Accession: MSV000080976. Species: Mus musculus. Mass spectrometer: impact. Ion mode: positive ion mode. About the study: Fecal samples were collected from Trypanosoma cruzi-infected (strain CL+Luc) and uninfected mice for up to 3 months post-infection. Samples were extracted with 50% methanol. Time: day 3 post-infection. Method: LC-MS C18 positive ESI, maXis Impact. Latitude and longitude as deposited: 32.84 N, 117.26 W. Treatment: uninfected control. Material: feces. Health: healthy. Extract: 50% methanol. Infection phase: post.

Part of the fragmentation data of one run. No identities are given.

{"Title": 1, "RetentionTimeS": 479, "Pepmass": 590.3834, "msms": [[117.094,7],[131.078,8],[447.289,4],[525.347,4],[554.373,39],[554.873,22],[555.377,7],[588.448,4],[590.384,100]]}

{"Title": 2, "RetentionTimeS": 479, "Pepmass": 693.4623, "msms": [[87.046,4],[103.045,5],[117.095,8],[131.075,8],[151.091,4],[313.201,4],[656.427,8],[656.917,9],[689.929,9],[690.434,11],[691.457,22],[693.459,100]]}

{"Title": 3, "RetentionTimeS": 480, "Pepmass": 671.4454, "msms": [[89.065,4],[117.096,13],[131.075,9],[133.091,5],[175.136,5],[186.127,4],[391.234,4],[521.299,4],[634.419,16],[634.914,9],[635.404,4],[667.916,8],[668.421,13],[668.934,6],[671.445,100]]}

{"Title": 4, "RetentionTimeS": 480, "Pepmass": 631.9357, "msms": [[103.043,24],[117.095,100],[157.124,37],[161.084,24],[175.137,80],[291.211,19],[375.199,52],[389.254,28],[433.244,40],[491.283,46],[549.328,32],[605.408,35],[605.912,24],[607.382,35],[627.918,19],[628.429,72],[629.429,31]]}

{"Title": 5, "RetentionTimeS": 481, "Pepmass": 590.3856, "msms": [[117.094,5],[131.074,6],[247.159,4],[389.253,6],[411.359,10],[532.686,6],[554.374,37],[554.878,14],[555.378,14],[587.406,4],[590.383,100]]}

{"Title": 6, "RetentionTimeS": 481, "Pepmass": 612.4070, "msms": [[99.087,3],[115.083,3],[117.096,4],[131.076,4],[175.137,3],[552.025,2],[552.369,3],[563.353,3],[576.881,2],[583.402,3],[583.890,3],[584.393,3],[612.399,100]]}

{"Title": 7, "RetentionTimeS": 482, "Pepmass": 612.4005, "msms": [[117.060,2],[117.094,3],[157.129,2],[175.138,2],[233.178,1],[255.162,1],[273.176,2],[331.218,1],[389.219,4],[447.257,2],[505.305,2],[583.401,7],[583.895,2],[584.399,2],[592.390,1],[612.398,100]]}

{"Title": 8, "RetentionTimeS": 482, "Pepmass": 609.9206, "msms": [[87.050,37],[117.096,100],[175.140,48],[233.178,42],[279.238,55],[389.220,30],[447.263,60],[583.398,58],[583.895,48],[606.421,43],[606.675,30],[606.719,59],[607.063,67],[607.376,28]]}

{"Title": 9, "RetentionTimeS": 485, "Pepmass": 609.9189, "msms": [[99.088,26],[115.081,21],[117.095,63],[175.137,74],[186.127,23],[233.174,25],[279.229,22],[313.202,28],[325.216,57],[326.214,85],[331.177,28],[389.224,23],[389.252,28],[429.285,23],[447.258,28],[505.307,31],[563.347,30],[564.349,24],[583.397,100],[583.895,40],[606.413,29],[606.905,23],[607.384,34],[607.457,35],[608.391,21]]}

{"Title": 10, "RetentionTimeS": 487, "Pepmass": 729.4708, "msms": [[81.037,1],[87.051,1],[99.087,2],[103.045,2],[108.089,1],[115.080,2],[117.096,5],[133.090,1],[147.073,1],[157.126,4],[158.080,3],[175.137,5],[176.138,1],[186.130,3],[215.152,2],[233.181,2],[235.120,1],[291.218,1],[313.197,2],[331.212,3],[333.154,1],[389.254,1],[391.192,1],[392.198,2],[447.292,1],[449.240,2],[505.340,2],[507.276,2],[545.373,1],[565.319,2],[623.363,3],[681.406,3],[700.982,1],[729.473,100]]}

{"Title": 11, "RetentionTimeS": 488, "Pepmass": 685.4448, "msms": [[81.036,1],[87.049,1],[99.085,1],[103.044,3],[115.079,1],[117.096,5],[131.075,1],[137.112,1],[147.072,1],[157.107,1],[157.125,2],[175.138,4],[176.140,1],[186.130,1],[233.176,2],[255.159,1],[303.145,1],[313.203,2],[361.184,2],[362.186,1],[371.245,1],[389.257,1],[419.227,2],[429.284,1],[447.289,1],[477.270,2],[535.315,2],[593.357,1],[594.355,1],[649.439,1],[651.398,2],[652.396,1],[656.440,1],[685.445,100]]}

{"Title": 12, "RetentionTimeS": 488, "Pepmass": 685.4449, "msms": [[87.050,2],[99.085,2],[103.045,3],[117.095,5],[131.078,1],[147.068,2],[157.111,2],[158.132,1],[172.095,1],[175.137,5],[177.120,1],[186.129,2],[205.109,1],[215.153,1],[233.177,1],[234.183,1],[313.201,2],[331.213,2],[361.188,2],[371.246,1],[389.251,2],[419.227,3],[421.232,1],[447.293,1],[477.269,2],[505.337,2],[535.307,2],[593.350,2],[594.356,1],[651.396,2],[652.398,1],[656.427,1],[656.951,1],[657.443,1],[683.460,1],[685.444,100]]}

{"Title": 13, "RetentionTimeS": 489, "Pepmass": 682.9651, "msms": [[87.050,25],[99.086,26],[103.043,58],[115.081,23],[117.095,100],[131.075,15],[137.110,17],[147.070,20],[157.109,33],[175.136,83],[186.126,33],[233.186,21],[313.203,27],[331.200,14],[361.183,39],[389.253,50],[419.229,54],[447.296,17],[477.272,16],[478.266,21],[487.320,16],[505.338,17],[535.310,21],[536.322,15],[563.377,21],[593.349,33],[594.356,17],[649.925,16],[651.394,48],[652.390,16],[656.412,16],[656.445,20],[679.454,39],[680.452,20]]}

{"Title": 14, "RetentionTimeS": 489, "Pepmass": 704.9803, "msms": [[87.049,22],[99.086,35],[103.046,37],[108.093,23],[117.096,100],[157.107,60],[175.139,59],[186.127,17],[215.154,19],[233.180,25],[234.185,22],[255.158,19],[267.147,16],[313.202,27],[347.173,21],[389.254,30],[405.212,18],[463.246,22],[487.341,16],[505.336,26],[521.302,24],[579.330,26],[637.373,27],[678.460,16],[695.412,35],[700.963,23],[701.471,76],[701.966,29]]}

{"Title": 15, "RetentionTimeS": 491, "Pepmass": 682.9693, "msms": [[87.050,21],[99.086,27],[103.042,30],[108.092,26],[117.096,100],[157.110,46],[175.138,83],[205.112,31],[233.178,20],[255.160,31],[303.148,24],[313.205,27],[331.212,31],[361.181,23],[389.253,29],[419.227,31],[420.229,19],[447.294,20],[477.272,56],[478.266,16],[505.333,22],[535.308,39],[536.316,20],[593.351,61],[651.401,38],[656.441,58],[656.943,27],[657.451,22],[679.457,60],[679.954,39],[680.458,21],[681.400,18]]}

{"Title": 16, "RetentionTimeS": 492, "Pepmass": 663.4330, "msms": [[87.050,1],[99.086,2],[103.045,2],[108.091,1],[115.083,1],[117.096,6],[157.108,4],[157.127,3],[175.140,1],[186.128,2],[219.131,1],[233.178,2],[255.160,1],[313.202,2],[317.160,1],[371.246,2],[375.202,1],[389.252,2],[433.243,2],[447.294,2],[448.306,1],[491.285,2],[549.323,3],[604.426,1],[607.366,2],[608.371,1],[634.431,3],[634.931,2],[661.461,2],[663.433,100]]}

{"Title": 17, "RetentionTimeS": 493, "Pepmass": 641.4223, "msms": [[99.086,2],[117.097,4],[175.137,6],[233.177,3],[331.211,2],[389.217,3],[389.253,2],[390.258,2],[447.258,2],[505.298,3],[542.255,2],[581.717,2],[612.416,7],[612.921,3],[613.414,2],[621.430,2],[641.418,100]]}

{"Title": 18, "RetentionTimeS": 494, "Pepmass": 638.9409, "msms": [[115.080,44],[117.096,96],[157.126,100],[175.137,78],[186.129,44],[233.180,48],[331.207,48],[389.212,74],[447.263,50],[505.333,56],[563.380,43],[612.415,76],[612.914,56],[621.388,67],[635.427,77],[636.412,73],[637.419,48]]}

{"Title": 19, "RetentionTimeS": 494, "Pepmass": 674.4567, "msms": [[87.051,37],[103.045,38],[117.096,84],[131.075,100],[157.127,37],[166.096,54],[175.138,44],[233.178,46],[634.929,59],[641.422,61],[642.425,42],[670.934,86],[671.429,52],[672.436,61],[672.484,37]]}

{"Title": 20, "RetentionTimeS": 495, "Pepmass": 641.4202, "msms": [[59.058,1],[89.066,1],[99.087,1],[108.092,1],[115.079,1],[117.057,2],[117.096,4],[157.107,1],[175.137,3],[233.182,2],[234.184,1],[313.201,1],[331.213,1],[389.213,2],[389.261,2],[447.260,3],[505.299,3],[563.348,2],[581.732,1],[612.415,5],[612.920,1],[613.421,3],[621.381,2],[638.386,1],[641.419,100]]}

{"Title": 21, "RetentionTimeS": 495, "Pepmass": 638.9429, "msms": [[81.038,23],[115.080,21],[117.096,100],[166.130,25],[175.103,22],[175.138,80],[233.180,37],[234.149,21],[313.211,21],[331.190,23],[389.222,59],[389.257,53],[447.259,38],[505.297,33],[545.366,25],[563.378,47],[612.418,54],[612.916,49],[613.421,26],[621.373,28],[635.415,27],[635.734,27],[636.431,26]]}

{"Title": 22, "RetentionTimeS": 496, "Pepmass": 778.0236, "msms": [[87.051,17],[99.086,28],[108.091,15],[117.096,100],[131.074,30],[157.108,23],[175.139,54],[176.145,14],[186.129,48],[233.182,29],[235.121,14],[313.205,15],[377.183,36],[389.237,16],[389.266,19],[435.233,25],[447.289,13],[487.324,15],[489.325,17],[493.267,17],[506.337,13],[551.312,16],[563.374,18],[609.346,21],[725.429,22],[774.018,51],[774.526,66],[775.015,45]]}

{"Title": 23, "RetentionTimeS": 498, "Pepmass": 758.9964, "msms": [[81.038,1],[87.051,1],[99.085,3],[115.080,2],[117.097,5],[131.075,1],[147.069,1],[157.108,4],[175.138,5],[186.129,3],[215.148,1],[233.178,3],[234.182,1],[255.160,1],[291.220,1],[313.198,2],[333.154,2],[389.256,3],[390.249,1],[391.198,3],[447.297,2],[449.240,1],[505.337,1],[507.278,3],[565.313,2],[566.327,1],[623.365,2],[681.398,2],[682.410,1],[729.484,1],[729.991,1],[739.445,4],[740.445,1],[758.995,100]]}

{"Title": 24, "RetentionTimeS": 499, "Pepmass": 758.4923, "msms": [[99.085,2],[103.044,2],[115.080,3],[117.095,8],[131.076,2],[147.072,1],[157.110,3],[157.126,3],[175.138,6],[186.126,2],[233.178,4],[255.160,1],[275.111,1],[313.200,3],[389.258,4],[391.196,2],[429.287,2],[447.298,3],[449.235,1],[487.330,1],[505.334,2],[507.281,2],[561.355,1],[565.322,3],[591.458,1],[621.423,1],[623.372,3],[681.405,3],[682.409,1],[725.460,1],[729.479,2],[739.442,3],[740.456,2],[758.492,100]]}

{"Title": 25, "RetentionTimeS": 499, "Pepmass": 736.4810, "msms": [[87.050,2],[99.085,3],[103.045,2],[108.091,2],[115.081,1],[117.096,7],[157.106,2],[157.127,1],[175.136,5],[186.128,4],[191.094,1],[194.102,1],[215.148,1],[233.178,3],[255.159,1],[291.221,1],[313.198,2],[331.216,1],[347.176,1],[389.251,4],[390.259,1],[405.210,3],[447.293,3],[463.255,2],[505.340,2],[506.344,1],[521.293,3],[522.296,1],[563.377,2],[579.339,2],[621.434,1],[637.372,3],[638.380,1],[695.419,4],[707.970,1],[736.478,100]]}

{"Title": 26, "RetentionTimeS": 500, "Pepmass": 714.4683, "msms": [[81.037,1],[99.087,1],[103.045,2],[108.091,1],[115.081,1],[117.096,5],[147.071,1],[157.110,2],[175.137,5],[186.129,2],[205.116,1],[233.180,2],[245.102,1],[255.159,1],[291.214,1],[313.202,2],[331.212,2],[361.187,1],[371.241,1],[389.260,2],[390.253,1],[419.227,2],[445.277,1],[447.295,2],[477.269,3],[487.324,1],[505.334,1],[535.307,2],[593.355,3],[594.360,1],[651.393,3],[685.459,1],[709.438,3],[710.445,1],[712.959,1],[714.466,100]]}

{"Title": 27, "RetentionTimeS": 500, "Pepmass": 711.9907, "msms": [[87.048,14],[99.086,18],[101.101,15],[103.046,20],[108.090,20],[115.080,24],[117.096,100],[147.071,31],[157.111,27],[157.125,32],[175.135,70],[186.129,50],[205.110,27],[233.179,37],[291.226,15],[303.147,14],[313.200,31],[331.216,15],[361.190,31],[389.252,31],[390.259,24],[419.225,30],[420.233,15],[430.290,13],[447.294,39],[477.268,22],[505.335,35],[535.270,14],[535.312,46],[593.356,38],[651.396,43],[685.476,20],[685.970,15],[708.476,21],[709.439,48],[710.427,19]]}

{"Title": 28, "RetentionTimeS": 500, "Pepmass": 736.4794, "msms": [[81.038,2],[87.049,2],[99.085,3],[101.098,1],[103.043,3],[115.082,1],[117.096,7],[157.108,3],[163.105,1],[175.137,5],[186.128,4],[215.149,1],[223.130,1],[233.176,2],[255.161,1],[313.205,2],[331.222,2],[347.170,2],[389.257,2],[405.208,1],[447.292,3],[448.299,1],[463.254,2],[496.339,1],[505.337,2],[521.294,2],[545.368,1],[563.369,1],[579.332,2],[621.419,1],[637.384,3],[679.468,1],[695.415,3],[696.429,1],[733.457,1],[736.480,100]]}

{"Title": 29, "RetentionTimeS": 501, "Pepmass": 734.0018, "msms": [[87.051,59],[99.083,22],[103.044,52],[108.092,31],[115.081,47],[117.095,82],[118.100,21],[133.093,21],[157.108,33],[157.124,41],[163.099,24],[175.138,63],[186.128,39],[191.094,24],[215.164,29],[233.179,37],[306.283,28],[347.171,50],[371.241,28],[389.257,41],[405.209,31],[406.209,25],[447.300,38],[505.332,24],[563.375,30],[579.340,45],[580.342,23],[621.422,30],[637.386,37],[679.453,21],[695.431,43],[707.480,22],[729.990,27],[730.496,100],[730.991,96],[731.495,24]]}

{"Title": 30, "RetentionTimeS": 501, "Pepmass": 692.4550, "msms": [[99.085,2],[103.042,2],[108.090,2],[117.096,4],[157.107,2],[157.127,1],[161.088,1],[175.138,4],[176.141,1],[186.128,3],[233.177,2],[291.215,1],[313.201,2],[331.213,1],[371.238,1],[375.212,1],[389.255,1],[433.242,2],[447.288,2],[448.294,1],[491.286,3],[505.334,2],[549.321,2],[563.388,1],[607.364,2],[621.419,1],[656.439,1],[662.973,1],[663.451,1],[665.409,2],[666.412,2],[689.447,1],[690.446,2],[692.452,100]]}

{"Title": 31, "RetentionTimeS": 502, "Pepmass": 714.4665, "msms": [[87.050,2],[99.084,2],[103.043,2],[115.079,2],[117.097,6],[131.073,1],[157.109,2],[172.084,1],[175.137,3],[186.128,1],[205.108,1],[215.147,1],[233.179,3],[306.283,1],[308.298,1],[313.202,3],[331.210,2],[361.184,2],[362.188,1],[389.253,2],[419.222,2],[447.296,2],[477.264,2],[505.336,2],[535.312,2],[536.311,2],[563.374,1],[593.349,2],[594.349,1],[651.395,3],[652.390,1],[685.462,1],[685.962,1],[709.434,3],[710.425,1],[714.465,100]]}

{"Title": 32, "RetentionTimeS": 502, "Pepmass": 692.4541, "msms": [[81.037,1],[87.048,1],[99.083,1],[103.045,2],[117.095,4],[157.110,2],[157.125,1],[161.084,1],[175.136,3],[179.104,1],[186.128,2],[215.149,1],[233.177,3],[255.157,1],[313.204,2],[317.166,1],[331.214,2],[371.238,1],[375.204,2],[389.252,3],[429.285,1],[433.239,3],[445.273,1],[447.292,3],[491.283,2],[492.288,1],[505.340,2],[547.305,1],[549.320,2],[550.329,1],[607.372,3],[634.767,1],[663.449,2],[663.948,1],[665.411,3],[692.452,100]]}

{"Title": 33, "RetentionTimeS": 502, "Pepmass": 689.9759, "msms": [[81.035,13],[87.050,21],[99.085,18],[103.044,28],[117.096,100],[133.090,14],[157.110,37],[161.087,17],[175.138,56],[179.103,12],[186.128,21],[233.178,22],[234.176,10],[277.165,13],[291.222,10],[313.190,15],[331.213,15],[375.201,17],[389.253,26],[433.243,40],[434.245,13],[447.242,9],[447.296,20],[491.284,29],[505.338,16],[549.329,34],[550.328,10],[607.367,34],[630.079,16],[663.452,28],[663.950,29],[665.398,19],[666.421,10],[686.462,24],[686.973,9]]}

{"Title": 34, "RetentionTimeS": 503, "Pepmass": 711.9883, "msms": [[87.050,28],[99.085,48],[103.046,20],[115.080,30],[117.096,100],[147.068,31],[157.107,30],[157.128,31],[166.128,15],[175.135,45],[187.134,20],[205.108,15],[215.148,15],[233.177,55],[303.138,19],[329.196,16],[371.241,28],[389.252,28],[419.230,34],[447.298,25],[477.275,29],[505.336,21],[535.310,34],[593.347,35],[603.413,16],[651.394,35],[685.450,24],[707.989,31],[708.485,96],[708.791,42],[708.975,52],[709.115,56],[709.446,79],[710.439,31]]}

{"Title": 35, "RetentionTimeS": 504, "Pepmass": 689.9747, "msms": [[99.087,27],[103.044,55],[115.075,20],[117.096,100],[157.107,29],[157.126,31],[161.083,24],[175.137,90],[179.104,29],[186.129,31],[215.152,32],[233.179,58],[255.159,20],[291.223,22],[313.204,38],[331.215,20],[375.214,22],[389.253,55],[433.246,61],[481.258,25],[491.291,25],[492.286,22],[505.341,25],[549.323,22],[563.376,24],[607.370,25],[621.398,26],[630.423,24],[665.415,64],[686.470,62],[687.455,26]]}

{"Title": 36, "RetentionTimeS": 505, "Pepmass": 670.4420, "msms": [[87.050,2],[99.087,2],[117.058,2],[117.097,4],[157.127,2],[175.101,2],[175.137,5],[176.144,1],[186.109,2],[186.133,1],[189.120,1],[233.179,2],[255.158,1],[313.200,2],[331.177,2],[389.219,3],[389.246,3],[447.258,3],[447.297,3],[505.300,3],[563.331,2],[603.427,2],[610.074,1],[610.405,1],[621.385,3],[622.389,1],[641.445,2],[641.936,3],[642.438,2],[670.441,100]]}

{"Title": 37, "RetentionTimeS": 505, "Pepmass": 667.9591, "msms": [[87.052,20],[99.085,27],[108.090,18],[115.080,27],[117.059,48],[117.095,82],[157.127,20],[175.136,60],[186.130,40],[215.155,19],[233.175,44],[331.177,28],[389.219,40],[447.263,38],[447.290,35],[505.299,39],[505.344,26],[563.327,19],[563.372,22],[564.378,20],[641.437,60],[641.934,40],[664.437,20],[664.763,100],[664.956,26],[665.099,82],[665.442,75],[665.767,22]]}

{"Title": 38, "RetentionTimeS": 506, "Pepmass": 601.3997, "msms": [[117.095,23],[133.090,9],[157.109,5],[175.138,13],[177.120,5],[233.179,8],[255.158,7],[313.203,5],[368.218,5],[371.246,4],[387.239,4],[389.254,30],[426.251,5],[447.293,15],[448.294,5],[481.261,5],[505.338,7],[539.306,8],[542.340,5],[563.379,8],[571.360,9],[597.345,13],[598.352,4],[599.378,10],[599.685,7],[601.391,100]]}

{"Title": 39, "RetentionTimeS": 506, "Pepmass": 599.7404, "msms": [[89.063,29],[99.085,40],[115.081,20],[117.095,61],[133.090,61],[175.137,100],[177.113,24],[255.159,18],[313.200,29],[331.211,22],[371.247,25],[389.247,40],[397.232,17],[429.284,21],[447.296,55],[481.268,19],[505.337,62],[513.323,22],[539.304,34],[563.377,26],[597.341,57]]}

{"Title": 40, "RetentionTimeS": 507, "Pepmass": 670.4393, "msms": [[81.036,1],[87.049,1],[99.087,2],[115.079,1],[117.060,1],[117.096,4],[157.111,1],[175.137,3],[186.125,2],[215.151,1],[233.178,3],[255.158,1],[313.205,2],[331.216,1],[371.242,2],[389.217,4],[419.271,1],[447.258,3],[447.294,2],[487.333,1],[505.305,3],[563.336,3],[603.412,1],[610.087,1],[621.385,2],[641.440,4],[641.941,2],[642.441,1],[670.439,100]]}
